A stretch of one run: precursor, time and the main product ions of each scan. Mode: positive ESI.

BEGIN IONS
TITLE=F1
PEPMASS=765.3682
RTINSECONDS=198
102.0553 13
206.0658 14
209.1045 14
229.1620 15
338.1818 13
403.2593 14
485.2063 15
490.6686 13
528.1655 13
624.2742 15
709.3320 14
762.3708 22
763.3530 16
765.3691 100
END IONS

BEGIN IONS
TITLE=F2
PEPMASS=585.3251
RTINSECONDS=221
183.1518 35
201.1204 25
212.1483 18
226.1130 35
229.1561 28
300.1958 16
306.1783 17
357.2148 100
358.2167 29
455.2236 18
460.1897 17
479.2590 68
479.7559 32
480.2558 30
END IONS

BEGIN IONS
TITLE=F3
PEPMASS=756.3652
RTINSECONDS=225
227.1778 16
229.1650 20
231.0647 16
235.1101 20
276.1292 17
277.1145 16
347.1661 17
572.0240 16
592.1947 17
633.2762 17
701.7815 16
753.8762 16
754.4296 21
756.3713 100
END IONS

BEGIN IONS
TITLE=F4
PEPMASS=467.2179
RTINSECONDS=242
103.0539 10
109.1073 6
110.0719 6
129.1011 14
166.0643 6
171.0737 6
244.1680 6
305.0975 6
311.6706 6
313.1392 6
359.2278 6
388.1787 6
453.3614 6
467.2162 100
END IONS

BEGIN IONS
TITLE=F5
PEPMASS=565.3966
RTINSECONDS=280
86.0965 12
103.0526 7
116.0913 7
120.0812 12
129.1014 16
158.0924 8
175.1155 9
184.1166 8
187.1036 7
244.0978 7
337.2600 9
360.2016 8
547.3779 14
565.3950 100
END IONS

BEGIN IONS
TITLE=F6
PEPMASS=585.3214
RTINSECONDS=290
53.9815 13
84.0479 15
110.0699 13
181.1034 23
196.1272 14
244.1163 14
355.2661 100
356.2662 13
373.2768 19
391.2965 18
449.6536 15
471.3401 26
482.2509 17
559.2737 13
END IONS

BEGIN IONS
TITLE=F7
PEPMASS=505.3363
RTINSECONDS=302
81.0356 16
83.0613 12
107.0839 12
169.0205 12
191.0356 13
201.0827 11
237.1782 12
243.1296 14
291.0818 11
301.9424 12
350.8091 11
377.7532 12
396.8661 12
505.3327 100
END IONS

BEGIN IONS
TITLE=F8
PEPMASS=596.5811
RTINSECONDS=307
110.0693 27
235.1091 100
236.1062 28
240.1308 19
245.0802 15
263.1023 33
266.1609 19
284.1693 24
305.6845 20
318.1455 15
355.2014 18
364.1502 22
462.2857 16
539.3197 25
END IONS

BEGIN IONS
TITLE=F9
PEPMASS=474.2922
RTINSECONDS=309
92.0897 9
151.0719 9
161.1468 9
199.1412 10
252.1412 10
261.1467 10
320.2419 11
355.2598 12
431.2744 100
432.2751 25
439.1688 9
449.2812 14
454.7343 10
455.0777 12
END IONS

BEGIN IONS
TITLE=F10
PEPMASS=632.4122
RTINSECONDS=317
132.1032 17
290.2378 18
319.1650 15
323.1941 15
355.2615 47
373.2710 17
431.2194 16
431.2728 50
431.3078 28
432.2786 34
455.7395 15
596.8773 15
605.3868 16
632.4112 100
END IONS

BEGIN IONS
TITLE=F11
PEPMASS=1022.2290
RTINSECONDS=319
355.2677 14
373.2737 47
374.2716 14
391.2835 95
391.3460 9
392.2856 28
409.3072 9
410.2991 12
617.1768 11
799.5697 9
817.5789 100
818.5808 35
818.6953 10
819.5894 12
END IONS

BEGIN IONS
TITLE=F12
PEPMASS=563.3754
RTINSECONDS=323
136.0761 13
145.1045 14
155.0930 13
167.1314 17
201.0763 13
218.0809 13
254.1146 15
335.1273 13
395.4849 13
395.6747 15
416.2273 16
480.2489 13
547.8197 13
563.3727 100
END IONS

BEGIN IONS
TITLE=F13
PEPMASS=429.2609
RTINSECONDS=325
84.9597 14
86.0940 13
107.0819 13
166.0949 12
169.0334 12
176.0570 13
248.1580 15
264.0492 13
329.1069 15
354.1605 13
354.2353 12
414.1983 13
420.3868 14
429.2593 100
END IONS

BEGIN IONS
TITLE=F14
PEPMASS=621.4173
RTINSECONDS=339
116.0027 13
120.0823 13
122.1013 13
130.9954 14
138.0872 13
234.1222 13
238.0518 15
279.1537 17
287.1041 13
293.1716 13
335.0989 14
418.9620 15
489.2921 14
621.4208 100
END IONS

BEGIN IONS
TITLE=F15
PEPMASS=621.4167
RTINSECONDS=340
123.1225 10
124.0817 11
125.0712 8
136.0763 8
157.1349 10
175.1431 10
202.1611 8
213.7612 10
234.9915 9
260.1938 7
372.7437 10
399.1229 8
464.2925 8
621.4200 100
END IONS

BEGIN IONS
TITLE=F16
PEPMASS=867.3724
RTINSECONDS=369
104.0492 4
237.1418 5
250.0974 5
254.0741 5
299.1549 5
437.2572 5
448.2350 6
452.8425 5
453.1695 100
454.1717 19
455.1732 15
583.3531 5
674.9301 5
757.5300 6
END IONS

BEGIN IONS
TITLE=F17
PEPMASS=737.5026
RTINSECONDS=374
97.0225 9
117.0909 9
159.0021 10
183.1461 9
184.1023 10
188.1431 9
319.2995 14
437.1951 24
438.2051 12
439.1911 10
463.1890 10
464.7819 9
678.1106 9
737.5081 100
END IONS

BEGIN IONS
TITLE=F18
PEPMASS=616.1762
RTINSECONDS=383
119.0843 2
156.1445 2
223.0880 2
260.9860 2
325.2844 2
338.2715 2
462.1996 2
524.2969 2
543.1510 4
557.1630 40
558.1674 11
559.1682 3
614.1776 10
616.1751 100
END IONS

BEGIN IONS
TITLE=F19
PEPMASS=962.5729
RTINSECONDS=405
313.1603 6
313.2733 24
314.2708 10
393.2362 7
394.2380 5
436.2809 22
437.2806 16
438.2840 5
454.2914 100
454.3602 6
455.2972 42
456.2409 6
498.3296 5
549.2033 5
END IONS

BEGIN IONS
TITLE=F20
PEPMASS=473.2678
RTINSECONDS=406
111.0804 10
120.9683 12
121.0820 12
149.0947 10
164.0148 11
176.9921 16
194.8045 11
313.2705 19
353.2565 11
415.2242 15
416.2077 11
433.2319 100
433.2967 12
434.2385 22
END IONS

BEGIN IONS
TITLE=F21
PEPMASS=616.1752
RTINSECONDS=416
184.0724 14
184.8337 12
317.1976 12
322.2484 14
338.2210 12
420.3546 15
475.2164 14
496.7247 12
525.3417 14
526.3403 14
557.1597 29
558.1711 18
614.1816 13
616.1757 100
END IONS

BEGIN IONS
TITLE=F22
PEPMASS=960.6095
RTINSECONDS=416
339.2877 40
371.3674 8
438.2905 9
450.2444 6
450.4005 7
462.2999 15
465.2827 6
476.2158 7
480.3076 100
481.3066 31
522.3539 46
523.3629 8
524.2736 26
651.2056 6
END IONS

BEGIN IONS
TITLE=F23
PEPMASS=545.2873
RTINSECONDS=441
208.0009 27
282.0338 7
341.3022 41
342.3109 8
354.2969 7
443.2492 17
461.2645 100
464.8492 7
477.2321 10
478.2339 11
487.2758 9
495.2296 12
530.2932 8
542.3318 9
END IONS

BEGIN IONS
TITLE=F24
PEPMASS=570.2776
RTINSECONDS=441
86.1038 17
142.9504 12
184.0775 14
247.2413 13
319.2220 13
341.2984 19
392.3194 20
463.3375 12
465.2339 75
466.2410 39
483.2444 100
484.2529 20
485.2445 13
570.2727 15
END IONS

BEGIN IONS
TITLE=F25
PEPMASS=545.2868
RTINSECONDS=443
120.9661 11
146.9771 12
208.0011 37
208.9984 11
250.1821 12
266.1402 11
341.3038 28
404.0545 14
443.2501 32
461.2649 100
486.3064 12
487.2722 30
498.7911 11
542.3412 15
END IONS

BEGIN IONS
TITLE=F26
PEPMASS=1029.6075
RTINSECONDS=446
104.1067 14
487.2724 15
494.1131 14
504.3052 69
505.3107 30
524.3675 24
525.3729 27
526.3019 17
534.2952 14
546.3495 100
546.4488 16
547.3519 75
548.2943 41
548.3535 19
END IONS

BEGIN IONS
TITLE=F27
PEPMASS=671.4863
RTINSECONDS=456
196.1100 9
285.1302 8
319.2231 100
320.2289 26
320.2605 8
341.1858 7
346.2730 11
347.2370 9
372.2395 13
372.7130 8
372.7513 7
373.2410 7
375.2463 15
376.2519 10
END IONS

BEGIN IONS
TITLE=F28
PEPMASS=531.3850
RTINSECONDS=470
69.0152 9
89.0067 15
107.0861 10
112.0273 13
117.0649 12
175.0722 11
175.1353 9
205.0401 11
241.0330 9
311.1936 9
415.2919 11
427.4062 10
473.2576 10
531.3857 100
END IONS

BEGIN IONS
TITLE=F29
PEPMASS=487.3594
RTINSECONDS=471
110.1064 9
148.0603 8
179.1143 9
193.1132 9
221.0387 8
230.1355 9
265.1750 10
348.2419 10
384.1790 10
399.2584 9
415.2152 9
444.0951 8
445.2772 9
487.3591 100
END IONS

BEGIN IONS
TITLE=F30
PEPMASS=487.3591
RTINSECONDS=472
129.0711 13
164.9291 16
173.0948 15
215.0188 13
230.1626 13
276.1133 11
296.2978 13
298.2583 14
321.2752 11
325.1813 12
363.2796 11
370.2921 12
469.5334 12
487.3606 100
END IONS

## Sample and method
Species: Mus musculus
Acquired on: maXis
Study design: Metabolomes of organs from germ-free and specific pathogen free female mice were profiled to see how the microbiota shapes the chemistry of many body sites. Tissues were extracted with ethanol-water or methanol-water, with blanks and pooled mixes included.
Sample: genotype: specific pathogen free; method: extraction ethanol-water (9:1); C18 positive ESI; extract: ethanol-water (9:1); sex: female; health: healthy
Study: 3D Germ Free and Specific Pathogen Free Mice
